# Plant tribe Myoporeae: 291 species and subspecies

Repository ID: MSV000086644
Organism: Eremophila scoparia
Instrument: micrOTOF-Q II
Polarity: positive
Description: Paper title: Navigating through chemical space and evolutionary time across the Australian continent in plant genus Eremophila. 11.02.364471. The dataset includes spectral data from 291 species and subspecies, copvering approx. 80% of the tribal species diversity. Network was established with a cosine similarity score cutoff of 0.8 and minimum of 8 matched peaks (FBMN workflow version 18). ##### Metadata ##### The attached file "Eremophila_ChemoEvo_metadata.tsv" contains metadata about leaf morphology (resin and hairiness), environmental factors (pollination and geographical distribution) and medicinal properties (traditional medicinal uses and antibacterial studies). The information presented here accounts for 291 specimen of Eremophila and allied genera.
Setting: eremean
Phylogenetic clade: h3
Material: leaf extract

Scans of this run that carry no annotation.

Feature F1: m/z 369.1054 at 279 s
+++ [>50%]:
177.055
++ [10-50%]:
145.028 178.060
+ [<10%]:
117.032

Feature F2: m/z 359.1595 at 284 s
+++ [>50%]:
149.097
++ [10-50%]:
81.069 93.070 121.099 150.099
+ [<10%]:
79.054 82.072 91.058 119.086 125.048 150.141 151.099 167.108 171.113 203.107

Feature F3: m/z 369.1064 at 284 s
+++ [>50%]:
177.055
++ [10-50%]:
145.029 178.059
+ [<10%]:
117.035

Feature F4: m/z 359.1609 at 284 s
+++ [>50%]:
149.096
++ [10-50%]:
81.071 121.100
+ [<10%]:
79.052 93.070 150.104 167.109 171.116 199.117 217.119 221.162

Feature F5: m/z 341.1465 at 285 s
+++ [>50%]:
177.056
++ [10-50%]:
93.071 145.028 149.098 171.115 203.104 217.122
+ [<10%]:
79.053 91.056 105.066 146.039 150.096 161.102 178.057 199.120 204.108 246.122

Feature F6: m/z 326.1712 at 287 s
+++ [>50%]:
85.029 163.039
++ [10-50%]:
97.029 127.038 135.045 145.049
+ [<10%]:
69.032 71.048 81.036 83.082 91.040 109.031 115.037 128.044 133.107 164.044

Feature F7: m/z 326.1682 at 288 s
+++ [>50%]:
85.028 163.040
++ [10-50%]:
97.030 101.096 127.038 145.046 164.041
+ [<10%]:
69.032 73.027 81.036 99.044 107.084 109.028 115.035 117.036 135.045 139.053 203.137 249.149 260.118

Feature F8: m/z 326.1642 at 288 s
+++ [>50%]:
85.028 163.038
++ [10-50%]:
69.033 81.034 97.027 127.040 164.044
+ [<10%]:
79.050 87.045 91.036 99.043 101.102 109.031 128.043 135.045 145.036 149.095 157.104

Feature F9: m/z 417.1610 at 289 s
+++ [>50%]:
149.096
++ [10-50%]:
141.018 150.097
+ [<10%]:
73.024 79.052 93.065 97.032 121.099 159.027 167.067 223.132 241.142

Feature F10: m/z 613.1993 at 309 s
+++ [>50%]:
85.029 129.056 287.090
++ [10-50%]:
71.049 105.033 147.064 165.056 183.056 288.097 303.046 305.097
+ [<10%]:
87.022 103.040 106.034 111.047 130.057 145.046 166.057 191.061 304.065 367.288 593.275

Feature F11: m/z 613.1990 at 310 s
+++ [>50%]:
71.050 85.028 105.033 129.053 287.092
++ [10-50%]:
147.063 165.055 303.050 305.104 613.207
+ [<10%]:
103.038 106.035 111.044 119.048 137.063 166.059 183.068 251.087 269.089 288.084 304.051 451.175

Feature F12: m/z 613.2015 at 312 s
+++ [>50%]:
85.028 129.053
++ [10-50%]:
71.049 105.033 130.059 137.059 147.065 165.057 183.071 287.092 288.095 303.049 305.109 491.073 613.210
+ [<10%]:
86.028 106.037 121.060 166.062 251.078 303.113 304.057

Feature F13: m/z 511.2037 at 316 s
+++ [>50%]:
149.097
++ [10-50%]:
121.100 150.099 167.105 293.138 311.146
+ [<10%]:
93.070 97.028 111.053 123.050 127.040 139.112 145.039 147.040 147.078 165.055 168.106 177.065 312.139 329.148 475.196 475.245

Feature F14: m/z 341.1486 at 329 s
+++ [>50%]:
111.044 139.039
++ [10-50%]:
81.068 83.049 93.072 95.084 121.102 125.061 140.043 149.100 157.051 167.108 168.111 177.056
+ [<10%]:
67.053 93.046 95.049 122.103 123.113 139.112 147.044 203.108

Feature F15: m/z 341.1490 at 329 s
+++ [>50%]:
111.044 139.039
++ [10-50%]:
81.068 83.048 93.035 95.085 112.048 121.101 125.059 149.096 157.049 167.109 177.054
+ [<10%]:
93.072 95.056 121.029 122.106 137.054 139.117 140.042 168.110 217.124

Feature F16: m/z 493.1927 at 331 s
+++ [>50%]:
149.096
++ [10-50%]:
123.048 147.079 167.105 293.144 311.156
+ [<10%]:
81.035 93.069 97.030 109.031 118.016 119.057 127.039 147.045 165.053 166.080 183.062 217.147 255.179 313.152 331.160 433.189

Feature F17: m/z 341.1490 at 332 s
+++ [>50%]:
111.044 139.039
++ [10-50%]:
67.055 83.049 93.034 93.068 95.084 121.102 125.059 149.097 157.051 167.106
+ [<10%]:
79.055 81.071 95.048 107.084 112.050 123.120 139.112 140.040 171.113 177.054

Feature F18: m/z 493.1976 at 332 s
+++ [>50%]:
149.096
++ [10-50%]:
147.080 150.095 165.057 167.106 293.136 311.151
+ [<10%]:
79.059 91.055 93.068 109.028 111.046 121.098 127.040 133.062 137.062 145.046 166.070 183.061 198.132 313.146 433.205

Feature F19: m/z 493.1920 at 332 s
+++ [>50%]:
149.097
++ [10-50%]:
79.051 123.044 147.101 150.099 165.057 167.111 293.160 311.152
+ [<10%]:
93.069 107.089 121.100 131.087 145.057 147.076 161.139 183.069 239.139 313.140 331.149 433.204 475.248

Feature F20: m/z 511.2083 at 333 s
+++ [>50%]:
149.096
++ [10-50%]:
150.099 167.107 293.138 311.146
+ [<10%]:
85.028 93.069 97.028 111.044 121.103 123.041 127.038 145.051 165.056 183.064 251.135 294.150 312.149 313.141

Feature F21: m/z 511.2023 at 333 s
+++ [>50%]:
149.095
++ [10-50%]:
150.101 165.053 167.107 293.139 311.148
+ [<10%]:
93.071 123.048 145.049 183.066 294.140 312.145 313.139

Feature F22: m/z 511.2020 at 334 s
+++ [>50%]:
149.097
++ [10-50%]:
150.099 165.056 167.108 293.138 311.147
+ [<10%]:
93.071 121.101 123.044 127.039 145.047 147.081 183.069 294.142 312.149 313.137

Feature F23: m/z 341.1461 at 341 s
+++ [>50%]:
111.045 139.040
++ [10-50%]:
67.054 81.069 83.049 95.051 95.085 121.102 125.059 149.097 157.050 167.107
+ [<10%]:
65.041 79.053 93.032 93.070 112.047 121.029 122.105 139.111 140.042 217.121

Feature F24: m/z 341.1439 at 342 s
+++ [>50%]:
111.044 139.040
++ [10-50%]:
67.054 81.069 83.050 93.033 93.069 95.051 95.087 121.100 125.059 149.097 167.105
+ [<10%]:
121.029 122.105 123.113 139.111 140.040 150.099 157.053 168.108 217.120

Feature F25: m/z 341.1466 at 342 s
+++ [>50%]:
111.044 139.039
++ [10-50%]:
67.054 81.069 83.049 93.071 121.102 125.060 149.096 157.049 167.106
+ [<10%]:
79.053 94.071 95.047 95.086 107.088 112.049 121.029 139.108 140.041 150.098 168.111

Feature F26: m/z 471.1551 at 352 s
+++ [>50%]:
163.039
++ [10-50%]:
71.049 85.028 129.055
+ [<10%]:
97.029 147.062 164.040 181.055 325.093

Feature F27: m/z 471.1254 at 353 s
+++ [>50%]:
163.040
++ [10-50%]:
71.049 85.028 129.056 325.085
+ [<10%]:
147.066 164.043 326.096

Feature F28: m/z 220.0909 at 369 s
+++ [>50%]:
129.069 174.068
++ [10-50%]:
91.052 105.071 107.084 115.056 128.059 131.086 141.070 145.059 146.071 158.070 159.046 159.076 159.116 169.070 171.075 175.070 186.065 188.082 189.089 201.094

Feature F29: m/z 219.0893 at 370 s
+++ [>50%]:
129.069 131.086 141.070 174.068 189.087
++ [10-50%]:
91.056 93.070 105.071 115.053 117.072 128.063 130.076 131.046 145.064 145.099 146.070 157.064 158.072 159.079 169.066 186.066 201.090

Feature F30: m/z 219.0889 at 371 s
+++ [>50%]:
129.072 174.068
++ [10-50%]:
81.069 91.053 105.070 115.056 117.072 130.077 131.086 141.072 145.066 146.070 157.067 158.074 160.051 169.067 173.061 175.075 186.067 188.085 189.092 201.091

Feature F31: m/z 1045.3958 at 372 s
+++ [>50%]:
237.112
++ [10-50%]:
219.103 238.115
+ [<10%]:
220.106 221.109 399.162 523.203 523.267

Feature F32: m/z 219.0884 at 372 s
+++ [>50%]:
129.070 131.086 141.071 158.074 174.067
++ [10-50%]:
91.056 115.056 119.084 128.065 131.051 144.057 145.063 157.066 159.077 160.053 169.066 173.060 175.070 186.069 188.079 189.091 201.093

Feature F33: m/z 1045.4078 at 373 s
+++ [>50%]:
219.102 237.115
++ [10-50%]:
220.102 238.114 523.206
+ [<10%]:
221.111 239.121 381.155 399.182

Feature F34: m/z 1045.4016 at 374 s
+++ [>50%]:
237.111
++ [10-50%]:
219.103 238.113
+ [<10%]:
220.110 221.112 311.144 523.210

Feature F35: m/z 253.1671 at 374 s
+++ [>50%]:
139.075 161.096
++ [10-50%]:
81.068 85.027 93.070 95.085 97.101 105.069 107.085 109.064 109.101 119.085 121.101 123.116 125.097 133.102 135.078 135.117 149.131 175.111 189.164 217.160

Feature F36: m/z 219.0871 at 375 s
+++ [>50%]:
129.070 131.085 141.069 174.069
++ [10-50%]:
105.068 115.054 130.080 131.048 137.060 142.074 145.066 157.065 158.072 159.085 169.069 170.072 173.062 175.074 186.070 188.081 189.093 201.091

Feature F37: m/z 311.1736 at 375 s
+++ [>50%]:
175.110 215.140
++ [10-50%]:
107.084 109.066 119.085 121.103 131.086 133.102 135.081 139.074 145.102 147.120 149.096 157.100 159.079 161.096 173.098 173.128 187.149 191.143 216.144 233.155

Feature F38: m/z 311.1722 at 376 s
+++ [>50%]:
173.098 175.111 215.143
++ [10-50%]:
95.086 107.085 109.064 121.101 133.101 135.082 139.073 145.103 147.115 149.096 157.103 159.080 161.095 187.149 191.141 197.137 205.158 216.145 233.154

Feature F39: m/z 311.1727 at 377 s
+++ [>50%]:
173.096 175.112 215.143
++ [10-50%]:
105.071 107.086 109.065 121.100 133.101 135.081 139.078 145.104 147.117 149.097 157.101 161.097 173.127 176.116 187.148 191.141 197.132 216.147 233.155

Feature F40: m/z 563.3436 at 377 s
+++ [>50%]:
233.153 253.179
++ [10-50%]:
175.111 215.144 217.158 234.156 235.169 254.184
+ [<10%]:
139.076 173.095 177.126 189.163 205.158 216.143 218.162 236.176 251.159 275.165 293.176 311.182

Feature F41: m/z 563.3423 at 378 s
+++ [>50%]:
233.154 253.179
++ [10-50%]:
175.112 215.144 217.160 234.157 235.169 254.185
+ [<10%]:
121.101 139.076 189.164 205.160 216.142 236.174 251.163 275.163 293.172 311.187

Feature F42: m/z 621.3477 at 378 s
+++ [>50%]:
233.153
++ [10-50%]:
175.112 215.144 234.156 293.174 311.185
+ [<10%]:
205.161 216.147 251.161 275.164

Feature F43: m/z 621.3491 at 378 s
+++ [>50%]:
233.153
++ [10-50%]:
175.112 215.143 234.157 293.172 311.185
+ [<10%]:
121.102 205.158 216.144 251.163 275.165 312.184

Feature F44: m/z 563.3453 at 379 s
+++ [>50%]:
233.154 253.179
++ [10-50%]:
175.111 215.143 217.158 234.158 235.168 254.185
+ [<10%]:
177.127 189.164 205.157 216.144 236.175 251.161 275.163 293.172 311.185 312.186

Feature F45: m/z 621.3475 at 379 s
+++ [>50%]:
233.154
++ [10-50%]:
175.112 215.143 234.156 293.174 311.185
+ [<10%]:
121.099 205.160 216.146 251.163 275.163

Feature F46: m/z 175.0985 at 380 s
+++ [>50%]:
142.077
++ [10-50%]:
91.055 105.071 115.053 117.071 129.070 141.069 145.065 159.082 160.084
+ [<10%]:
77.035 79.056 89.037 104.062 119.088 121.062 135.078 143.087 146.076 157.102 158.080 158.100

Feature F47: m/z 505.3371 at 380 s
+++ [>50%]:
235.170 253.181
++ [10-50%]:
189.164 217.159 254.185
+ [<10%]:
133.100 139.074 177.125 218.163 236.175

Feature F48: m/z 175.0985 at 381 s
+++ [>50%]:
142.078
++ [10-50%]:
77.041 91.054 105.070 115.056 119.083 121.067 129.069 131.084 141.068 143.084 145.067 157.097 159.076 160.086
+ [<10%]:
79.053 93.071 116.060 130.079 135.082 146.106 161.087

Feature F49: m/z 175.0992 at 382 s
+++ [>50%]:
142.077
++ [10-50%]:
105.070 115.055 119.085 129.067 141.073 145.066 157.102 159.077 160.089
+ [<10%]:
77.040 91.059 103.058 107.083 117.074 121.067 128.061 130.080 131.081 135.084 143.086 158.072

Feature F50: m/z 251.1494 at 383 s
+++ [>50%]:
95.085 107.085 109.065 139.076 161.096
++ [10-50%]:
69.069 81.069 85.029 93.069 97.101 105.068 109.100 119.085 121.066 121.101 123.117 133.100 135.114 147.115 149.133 189.166 217.158

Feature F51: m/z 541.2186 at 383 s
+++ [>50%]:
149.095 167.106 311.148
++ [10-50%]:
81.069 121.100 150.099 168.110 177.055 293.141 312.146 329.162 330.167
+ [<10%]:
77.037 93.070 125.065 145.050 181.077 195.068 233.132 237.082 294.153 382.174

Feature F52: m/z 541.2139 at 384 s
+++ [>50%]:
149.097 167.108
++ [10-50%]:
81.069 150.098 177.055 293.134 311.151 312.154 329.158 330.160
+ [<10%]:
79.059 121.109 127.043 139.110 145.049 149.062 168.110 179.062 195.065 195.995 226.936 413.420

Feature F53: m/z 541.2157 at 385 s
+++ [>50%]:
149.096 167.107
++ [10-50%]:
81.069 177.057 293.136 311.149 329.161
+ [<10%]:
85.026 97.028 121.099 127.038 145.048 149.058 150.101 168.110 195.064 294.143 312.157 330.167

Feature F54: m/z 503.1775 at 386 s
+++ [>50%]:
137.060
++ [10-50%]:
85.030 138.061 161.058 175.076 187.074 199.072 279.097 291.102 311.125 323.122
+ [<10%]:
69.035 97.026 127.038 163.076 235.170 251.117 263.099 292.105 295.126 312.129 315.102

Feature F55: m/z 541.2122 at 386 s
+++ [>50%]:
149.097 167.107
++ [10-50%]:
81.072 293.146 311.150 329.156
+ [<10%]:
69.034 121.074 121.100 127.040 140.117 150.101 168.109 177.055 195.066 312.146 330.161

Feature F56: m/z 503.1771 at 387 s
+++ [>50%]:
137.060
++ [10-50%]:
85.029 138.060 161.062 163.073 175.075 176.087 187.074 279.099 291.098 311.124 312.131 323.128 324.123
+ [<10%]:
97.028 127.037 145.049 199.095 235.168 251.103 292.118 325.123

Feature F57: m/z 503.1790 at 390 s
+++ [>50%]:
137.059
++ [10-50%]:
85.028 161.060 175.075 199.077 279.100 291.099 311.126 323.127
+ [<10%]:
97.032 99.040 127.036 131.045 138.061 163.077 176.080 187.080 251.109 263.107 295.121 312.130 324.126

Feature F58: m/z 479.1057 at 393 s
+++ [>50%]:
317.063
++ [10-50%]:
85.027 318.068
+ [<10%]:
86.028 97.029 127.036 149.097 166.093 317.182 325.073

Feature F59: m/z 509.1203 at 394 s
+++ [>50%]:
347.076
++ [10-50%]:
85.031 348.081
+ [<10%]:
69.031 87.040 109.029 127.036 145.045 149.090 151.058 177.088 303.085 332.049 349.083

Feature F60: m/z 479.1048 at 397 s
+++ [>50%]:
317.065
++ [10-50%]:
85.029 318.065
+ [<10%]:
97.028 98.030 127.037 145.049

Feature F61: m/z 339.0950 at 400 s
+++ [>50%]:
177.053
++ [10-50%]:
145.028 178.056
+ [<10%]:
83.087 85.023 97.025 127.049 147.054

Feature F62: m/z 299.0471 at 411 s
+++ [>50%]:
189.090 219.101
++ [10-50%]:
129.068 131.087 141.069 157.066 159.079 174.068 175.075 186.070 190.097 201.090 220.102
+ [<10%]:
130.075 158.072 160.093 169.066 176.081 191.107 191.149 202.097 221.121

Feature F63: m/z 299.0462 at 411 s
+++ [>50%]:
174.069 189.090 219.104
++ [10-50%]:
129.067 131.090 141.070 157.065 158.071 159.082 169.068 175.074 191.107 201.090 202.096 220.108
+ [<10%]:
137.059 143.045 149.065 160.085 170.068 186.067 190.098
